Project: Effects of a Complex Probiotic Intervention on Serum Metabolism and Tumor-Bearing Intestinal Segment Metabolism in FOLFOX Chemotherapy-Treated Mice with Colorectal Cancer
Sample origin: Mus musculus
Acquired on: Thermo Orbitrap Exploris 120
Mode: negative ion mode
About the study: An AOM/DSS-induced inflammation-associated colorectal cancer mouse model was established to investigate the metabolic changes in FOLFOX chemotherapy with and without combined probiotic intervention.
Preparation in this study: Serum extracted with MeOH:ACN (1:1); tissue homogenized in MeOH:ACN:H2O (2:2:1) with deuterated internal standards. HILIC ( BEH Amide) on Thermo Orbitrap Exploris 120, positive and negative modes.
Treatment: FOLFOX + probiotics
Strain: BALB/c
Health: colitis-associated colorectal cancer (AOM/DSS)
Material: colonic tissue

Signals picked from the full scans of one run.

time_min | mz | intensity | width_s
3.58 | 142.998 | 8.1e4 | 4
3.58 | 315.040 | 6.4e4 | 11
3.58 | 560.987 | 6.0e4 | 16
3.58 | 547.987 | 5.8e4 | 12
3.58 | 195.905 | 5.2e4 | 13
3.59 | 197.033 | 4.1e5 | 3
3.59 | 282.957 | 1.9e5 | 16
3.59 | 495.054 | 1.2e5 | 9
3.59 | 308.097 | 8.8e4 | 11
3.59 | 285.025 | 7.1e4 | 20
3.59 | 579.037 | 7.0e4 | 7
3.59 | 497.034 | 6.2e4 | 8
3.59 | 462.937 | 6.0e4 | 12
3.59 | 265.929 | 5.8e4 | 18
3.61 | 473.073 | 1.7e5 | 9
3.61 | 405.973 | 9.1e4 | 15
3.61 | 555.075 | 7.8e4 | 9
3.61 | 478.985 | 7.8e4 | 16
3.61 | 511.028 | 7.4e4 | 9
3.61 | 476.047 | 6.1e4 | 8
3.61 | 577.057 | 5.8e4 | 6
3.62 | 145.050 | 2.6e5 | 4
3.62 | 167.043 | 2.5e5 | 11
3.62 | 331.049 | 1.8e5 | 8
3.62 | 188.067 | 1.7e5 | 4
3.62 | 413.052 | 1.6e5 | 9
3.62 | 243.061 | 1.1e5 | 3
3.62 | 313.112 | 9.5e4 | 8
3.62 | 367.027 | 7.3e4 | 16
3.62 | 371.041 | 6.8e4 | 8
3.62 | 245.077 | 6.7e4 | 4
3.62 | 211.083 | 6.6e4 | 4
3.62 | 369.075 | 6.3e4 | 8
3.62 | 380.933 | 6.2e4 | 13
3.62 | 595.010 | 6.0e4 | 6
3.62 | 385.052 | 5.6e4 | 8
3.62 | 302.044 | 5.1e4 | 4
3.63 | 249.046 | 2.9e5 | 8
3.63 | 309.067 | 2.3e5 | 8
3.63 | 429.025 | 9.8e4 | 9
3.63 | 265.020 | 9.4e4 | 11
3.63 | 244.166 | 7.7e4 | 6
3.63 | 289.038 | 5.5e4 | 8
3.64 | 186.038 | 1.9e5 | 10
3.64 | 231.098 | 1.5e5 | 3
3.64 | 77.054 | 1.0e5 | 3
3.64 | 360.931 | 9.1e4 | 19
3.64 | 146.959 | 5.6e4 | 4
3.64 | 394.044 | 5.3e4 | 8
3.64 | 102.027 | 5.0e4 | 11
3.65 | 131.034 | 3.1e5 | 4
3.65 | 391.070 | 2.4e5 | 8
3.65 | 347.022 | 1.0e5 | 8
3.65 | 368.005 | 7.9e4 | 18
3.65 | 489.047 | 7.1e4 | 8
3.65 | 407.044 | 5.6e4 | 8
3.65 | 432.046 | 5.4e4 | 4
3.65 | 549.057 | 5.1e4 | 6
3.67 | 283.028 | 6.2e5 | 31
3.67 | 299.005 | 3.7e5 | 32
3.67 | 324.050 | 1.5e5 | 4
3.67 | 76.039 | 1.4e5 | 3
3.67 | 221.003 | 1.3e5 | 4
3.67 | 120.029 | 1.0e5 | 3
3.67 | 465.985 | 8.4e4 | 15
3.67 | 383.982 | 8.4e4 | 16
3.67 | 451.078 | 6.9e4 | 11
3.67 | 303.006 | 6.2e4 | 3
3.67 | 350.043 | 5.4e4 | 4
3.68 | 161.045 | 7.2e5 | 6
3.68 | 215.032 | 2.9e5 | 3
3.68 | 203.022 | 2.4e5 | 33
3.68 | 445.129 | 7.6e4 | 11
3.68 | 301.979 | 6.6e4 | 16
3.68 | 282.033 | 6.6e4 | 7
3.68 | 264.024 | 6.3e4 | 7
3.68 | 158.988 | 5.0e4 | 33
3.69 | 284.098 | 6.0e5 | 3
3.69 | 325.124 | 4.9e5 | 3
3.69 | 562.125 | 2.5e5 | 3
3.69 | 319.007 | 2.0e5 | 3
3.69 | 298.113 | 1.8e5 | 4
3.69 | 200.032 | 1.4e5 | 6
3.69 | 565.099 | 1.1e5 | 3
3.69 | 125.900 | 1.1e5 | 47
3.69 | 566.170 | 8.8e4 | 3
3.69 | 127.051 | 8.7e4 | 11
3.69 | 578.098 | 8.5e4 | 3
3.69 | 401.010 | 7.8e4 | 3
3.69 | 668.087 | 6.9e4 | 3
3.69 | 584.104 | 5.5e4 | 3
3.69 | 266.999 | 5.1e4 | 7
3.70 | 171.006 | 7.2e5 | 3
3.70 | 573.217 | 6.1e5 | 3
3.70 | 118.050 | 5.6e5 | 17
3.70 | 414.092 | 3.6e5 | 3
3.70 | 74.024 | 3.5e5 | 22
3.70 | 420.100 | 3.3e5 | 3
3.70 | 399.003 | 2.7e5 | 3
3.70 | 655.220 | 2.6e5 | 3
3.70 | 195.050 | 2.6e5 | 10
3.70 | 317.001 | 2.5e5 | 3
3.70 | 131.046 | 2.4e5 | 4
3.70 | 274.990 | 2.3e5 | 3
3.70 | 402.163 | 2.2e5 | 3
3.70 | 436.074 | 2.0e5 | 3
3.70 | 401.092 | 2.0e5 | 3
3.70 | 354.071 | 1.9e5 | 3
3.70 | 458.126 | 1.8e5 | 3
3.70 | 483.096 | 1.8e5 | 3
3.70 | 504.082 | 1.8e5 | 3
3.70 | 193.035 | 1.8e5 | 4
3.70 | 400.097 | 1.8e5 | 3
3.70 | 338.097 | 1.7e5 | 3
3.70 | 496.096 | 1.7e5 | 3
3.70 | 255.983 | 1.6e5 | 3
3.70 | 318.095 | 1.6e5 | 3
3.70 | 197.021 | 1.5e5 | 3
3.70 | 279.024 | 1.5e5 | 3
3.70 | 502.103 | 1.4e5 | 3
3.70 | 154.061 | 1.2e5 | 6
3.70 | 556.106 | 1.2e5 | 3
3.70 | 474.104 | 1.2e5 | 3
3.70 | 518.077 | 1.2e5 | 3
3.70 | 272.085 | 1.2e5 | 4
3.70 | 234.998 | 1.2e5 | 3
3.70 | 414.977 | 1.1e5 | 3
3.70 | 520.056 | 1.1e5 | 3
3.70 | 540.130 | 1.0e5 | 3
3.70 | 484.166 | 1.0e5 | 3
3.70 | 481.006 | 1.0e5 | 3
3.70 | 192.987 | 1.0e5 | 3
3.70 | 586.085 | 1.0e5 | 3
3.70 | 152.995 | 9.7e4 | 3
3.70 | 622.132 | 9.5e4 | 3
3.70 | 216.023 | 9.0e4 | 8
3.70 | 602.058 | 8.9e4 | 3
3.70 | 267.024 | 8.9e4 | 3
3.70 | 227.004 | 8.5e4 | 29
3.70 | 638.108 | 8.4e4 | 3
3.70 | 332.974 | 8.2e4 | 3
3.70 | 241.046 | 7.0e4 | 35
3.70 | 361.026 | 6.8e4 | 3
3.70 | 236.105 | 6.5e4 | 33
3.70 | 177.040 | 6.4e4 | 22
3.70 | 422.079 | 6.4e4 | 3
3.70 | 191.055 | 6.3e4 | 34
3.70 | 349.027 | 6.2e4 | 3
3.70 | 256.980 | 6.0e4 | 3
3.70 | 401.978 | 5.9e4 | 3
3.70 | 684.062 | 5.9e4 | 3
3.70 | 496.980 | 5.7e4 | 3
3.70 | 506.148 | 5.2e4 | 3
3.70 | 237.972 | 5.1e4 | 3
3.71 | 210.053 | 4.8e5 | 3
3.71 | 189.012 | 4.5e5 | 9
3.71 | 228.063 | 4.4e5 | 3
3.71 | 284.089 | 1.4e5 | 3
3.71 | 384.103 | 1.1e5 | 3
3.71 | 305.074 | 1.1e5 | 3
3.71 | 388.074 | 8.8e4 | 3
3.71 | 130.050 | 8.7e4 | 5
3.71 | 220.983 | 8.1e4 | 3
3.71 | 448.095 | 8.0e4 | 3
3.71 | 470.077 | 7.2e4 | 3
3.71 | 114.019 | 6.2e4 | 6
3.71 | 151.026 | 5.8e4 | 35
3.71 | 431.142 | 5.7e4 | 3
3.72 | 202.025 | 1.9e5 | 33
3.72 | 160.025 | 1.2e5 | 7
3.73 | 147.029 | 2.5e5 | 11
3.73 | 217.046 | 1.8e5 | 3
3.73 | 346.992 | 9.1e4 | 3
3.73 | 255.107 | 5.0e4 | 28
3.75 | 296.051 | 4.4e5 | 4
3.75 | 378.053 | 2.3e5 | 4
3.75 | 236.004 | 1.8e5 | 29
3.75 | 135.980 | 9.4e4 | 4
3.75 | 236.030 | 5.7e4 | 3
3.76 | 299.025 | 2.8e5 | 4
3.76 | 338.047 | 2.3e5 | 6
3.76 | 316.053 | 1.4e5 | 6
3.76 | 336.077 | 9.3e4 | 3
3.76 | 425.130 | 9.2e4 | 3
3.76 | 411.078 | 7.9e4 | 3
3.76 | 417.010 | 6.8e4 | 5
3.76 | 174.088 | 5.7e4 | 9
3.76 | 320.109 | 5.6e4 | 3
3.76 | 312.025 | 5.3e4 | 3
3.77 | 256.044 | 6.3e5 | 5
3.77 | 343.075 | 5.9e5 | 3
3.77 | 128.035 | 5.9e5 | 6
3.77 | 332.033 | 5.6e5 | 6
3.77 | 228.048 | 5.5e5 | 5
3.77 | 253.004 | 4.9e5 | 4
3.77 | 359.043 | 4.7e5 | 3
3.77 | 365.057 | 4.2e5 | 3
3.77 | 383.082 | 3.4e5 | 3
3.77 | 272.017 | 3.4e5 | 5
3.77 | 102.056 | 3.4e5 | 5
3.77 | 375.017 | 3.3e5 | 3
3.77 | 348.007 | 3.2e5 | 5
3.77 | 353.036 | 3.0e5 | 3
3.77 | 228.036 | 2.6e5 | 4
3.77 | 234.062 | 2.5e5 | 5
3.77 | 381.031 | 2.5e5 | 3
3.77 | 151.056 | 2.2e5 | 3
3.77 | 268.978 | 2.2e5 | 4
3.77 | 414.035 | 2.0e5 | 6
3.77 | 327.107 | 2.0e5 | 3
3.77 | 244.013 | 1.9e5 | 5
3.77 | 405.064 | 1.9e5 | 3
3.77 | 310.038 | 1.9e5 | 5
3.77 | 259.018 | 1.8e5 | 5
3.77 | 528.081 | 1.7e5 | 3
3.77 | 335.007 | 1.7e5 | 6
3.77 | 134.049 | 1.6e5 | 3
3.77 | 350.981 | 1.5e5 | 5
3.77 | 326.015 | 1.5e5 | 6
3.77 | 422.040 | 1.5e5 | 3
3.77 | 314.096 | 1.4e5 | 3
3.77 | 392.041 | 1.3e5 | 5
3.77 | 246.996 | 1.3e5 | 4
3.77 | 349.089 | 1.3e5 | 3
3.77 | 389.096 | 1.2e5 | 3
3.77 | 408.018 | 1.2e5 | 6
3.77 | 428.053 | 1.1e5 | 3
3.77 | 107.066 | 1.1e5 | 3
3.77 | 337.049 | 9.7e4 | 3
3.77 | 490.020 | 9.7e4 | 5
3.77 | 506.098 | 9.6e4 | 3
3.77 | 290.022 | 9.6e4 | 5
3.77 | 244.022 | 9.4e4 | 4
3.77 | 438.014 | 9.3e4 | 3
3.77 | 447.060 | 9.0e4 | 3
3.77 | 450.035 | 8.9e4 | 3
3.77 | 474.044 | 8.3e4 | 5
3.77 | 496.037 | 8.1e4 | 6
3.77 | 420.050 | 7.9e4 | 4
3.77 | 190.015 | 7.7e4 | 4
3.77 | 343.063 | 7.7e4 | 3
3.77 | 371.071 | 7.4e4 | 3
3.77 | 421.038 | 7.2e4 | 3
3.77 | 403.147 | 6.8e4 | 4
3.77 | 399.056 | 6.8e4 | 3
3.77 | 419.052 | 6.3e4 | 3
3.77 | 523.047 | 6.3e4 | 3
3.77 | 390.991 | 6.1e4 | 3
3.77 | 432.984 | 5.9e4 | 5
3.77 | 296.037 | 5.5e4 | 3
3.77 | 243.061 | 5.1e4 | 3
3.78 | 184.001 | 2.0e5 | 4
3.78 | 304.060 | 1.9e5 | 14
3.78 | 331.054 | 1.9e5 | 3
3.78 | 457.020 | 1.4e5 | 4
3.78 | 441.046 | 1.4e5 | 4
3.78 | 430.009 | 1.2e5 | 6
3.78 | 287.985 | 1.2e5 | 4
3.78 | 354.020 | 1.2e5 | 5
3.78 | 444.023 | 1.1e5 | 3
3.78 | 387.999 | 1.1e5 | 6
3.78 | 281.978 | 1.1e5 | 5
3.78 | 404.103 | 1.0e5 | 11
3.78 | 463.033 | 1.0e5 | 5
3.78 | 234.050 | 1.0e5 | 4
3.78 | 372.025 | 9.9e4 | 6
3.78 | 459.996 | 9.3e4 | 3
3.78 | 305.996 | 9.3e4 | 5
3.78 | 363.980 | 6.8e4 | 4
3.78 | 466.009 | 6.8e4 | 3
3.78 | 400.058 | 6.4e4 | 3
3.78 | 293.999 | 6.1e4 | 7
3.78 | 288.119 | 5.5e4 | 3
3.78 | 398.055 | 5.2e4 | 4
3.78 | 397.003 | 5.0e4 | 3
3.79 | 470.001 | 7.5e4 | 5
3.79 | 341.021 | 6.3e4 | 5
3.79 | 454.026 | 5.2e4 | 6
3.80 | 388.108 | 1.4e5 | 3
3.82 | 374.977 | 7.2e5 | 2
3.82 | 376.974 | 4.0e5 | 2
3.82 | 203.030 | 3.2e5 | 4
3.82 | 136.964 | 1.1e5 | 8
3.82 | 247.093 | 8.3e4 | 4
3.82 | 356.170 | 8.3e4 | 14
3.83 | 301.064 | 1.9e5 | 5
3.83 | 323.046 | 1.1e5 | 4
3.83 | 307.078 | 8.5e4 | 8
3.83 | 512.012 | 7.4e4 | 6
3.83 | 418.968 | 6.0e4 | 10
3.83 | 302.044 | 5.4e4 | 3
3.83 | 255.018 | 5.2e4 | 27
3.83 | 361.004 | 5.2e4 | 8
3.83 | 339.021 | 5.1e4 | 4
3.84 | 217.007 | 4.1e5 | 5
3.84 | 382.099 | 2.4e5 | 3
3.84 | 345.028 | 8.9e4 | 4
3.85 | 236.014 | 7.1e5 | 9
3.85 | 318.017 | 2.7e5 | 8
3.85 | 287.049 | 2.3e5 | 5
3.85 | 154.012 | 2.3e5 | 9
3.85 | 214.033 | 1.9e5 | 8
3.85 | 238.988 | 1.6e5 | 8
3.85 | 214.020 | 1.4e5 | 8
3.85 | 400.020 | 1.2e5 | 7
3.85 | 415.994 | 9.4e4 | 8
3.85 | 336.966 | 9.3e4 | 9
3.85 | 229.998 | 9.3e4 | 8
3.85 | 309.030 | 9.1e4 | 5
3.85 | 296.023 | 8.9e4 | 8
3.85 | 478.984 | 8.0e4 | 10
3.85 | 378.026 | 7.3e4 | 8
3.85 | 258.046 | 7.0e4 | 14
3.85 | 331.012 | 6.7e4 | 5
3.85 | 476.003 | 6.2e4 | 5
3.85 | 133.007 | 5.6e4 | 5
3.85 | 267.962 | 5.1e4 | 8
3.86 | 226.048 | 4.8e5 | 3
3.86 | 300.084 | 4.5e5 | 3
3.86 | 251.988 | 3.8e5 | 8
3.86 | 333.991 | 1.7e5 | 10
3.86 | 217.991 | 1.4e5 | 9
3.86 | 254.963 | 8.1e4 | 8
3.86 | 312.000 | 7.0e4 | 9
3.86 | 394.001 | 6.1e4 | 7
3.86 | 236.998 | 5.6e4 | 8
3.88 | 115.003 | 4.6e5 | 10
3.88 | 217.082 | 3.4e5 | 3
3.88 | 286.002 | 6.8e4 | 16
3.88 | 240.035 | 6.0e4 | 14
3.88 | 273.970 | 5.3e4 | 9
3.88 | 146.973 | 5.2e4 | 7
3.89 | 198.017 | 5.1e5 | 2
3.89 | 347.002 | 3.3e5 | 4
3.89 | 346.055 | 1.7e5 | 5
3.89 | 348.997 | 1.3e5 | 4
3.89 | 302.001 | 1.1e5 | 3
3.89 | 368.985 | 9.9e4 | 3
3.89 | 317.975 | 9.2e4 | 3
3.90 | 238.869 | 5.2e5 | 5
3.90 | 237.870 | 5.0e5 | 5
3.90 | 234.871 | 4.4e5 | 5
3.90 | 239.871 | 2.9e5 | 5
3.90 | 242.872 | 2.8e5 | 5
3.90 | 236.870 | 2.7e5 | 5
3.90 | 162.893 | 1.1e5 | 5
3.90 | 174.992 | 1.1e5 | 30
3.90 | 159.893 | 7.8e4 | 5
3.90 | 160.892 | 7.4e4 | 6
3.90 | 235.972 | 6.6e4 | 13
3.90 | 156.894 | 6.0e4 | 5
3.92 | 233.077 | 2.8e5 | 4
3.92 | 196.994 | 7.7e4 | 11
3.92 | 255.059 | 6.0e4 | 3
3.92 | 133.007 | 5.2e4 | 8
3.93 | 274.104 | 2.2e5 | 4
3.93 | 203.067 | 1.5e5 | 5
3.93 | 247.989 | 1.3e5 | 15
3.93 | 298.931 | 1.0e5 | 10
3.93 | 203.999 | 8.9e4 | 12
3.93 | 272.088 | 7.3e4 | 4
3.94 | 172.957 | 4.7e5 | 31
3.94 | 96.969 | 3.7e5 | 22
3.94 | 166.983 | 1.8e5 | 28
3.94 | 219.062 | 1.2e5 | 3
3.94 | 314.929 | 1.0e5 | 10
3.94 | 280.019 | 9.0e4 | 3
3.94 | 340.923 | 8.8e4 | 10
3.94 | 232.978 | 7.8e4 | 32
3.94 | 380.934 | 6.5e4 | 10
3.94 | 159.965 | 5.9e4 | 31
3.94 | 280.956 | 5.6e4 | 15
3.95 | 306.075 | 3.8e5 | 8
3.95 | 154.947 | 3.1e5 | 32
3.95 | 353.076 | 2.7e5 | 3
3.95 | 258.038 | 2.2e5 | 4
3.95 | 278.000 | 2.2e5 | 15
3.95 | 173.965 | 1.8e5 | 5
3.95 | 236.952 | 1.7e5 | 13
3.95 | 178.972 | 1.6e5 | 27
3.95 | 219.977 | 1.6e5 | 26
3.95 | 260.088 | 1.2e5 | 4
3.95 | 237.950 | 1.1e5 | 13
3.95 | 328.058 | 1.0e5 | 7
3.95 | 278.928 | 1.0e5 | 16
3.95 | 232.924 | 9.5e4 | 9
3.95 | 170.990 | 8.4e4 | 5
3.95 | 173.104 | 6.8e4 | 27
3.95 | 355.977 | 6.2e4 | 14
3.95 | 181.947 | 6.0e4 | 20
3.95 | 170.978 | 5.9e4 | 5
3.95 | 239.039 | 5.6e4 | 10
3.95 | 359.013 | 5.4e4 | 15
3.95 | 295.919 | 5.1e4 | 10
3.97 | 321.086 | 5.7e5 | 3
3.97 | 116.928 | 3.2e5 | 39
3.97 | 343.068 | 2.0e5 | 3
3.97 | 320.055 | 5.1e4 | 3
3.98 | 178.962 | 4.1e5 | 2
3.98 | 419.053 | 2.3e5 | 2
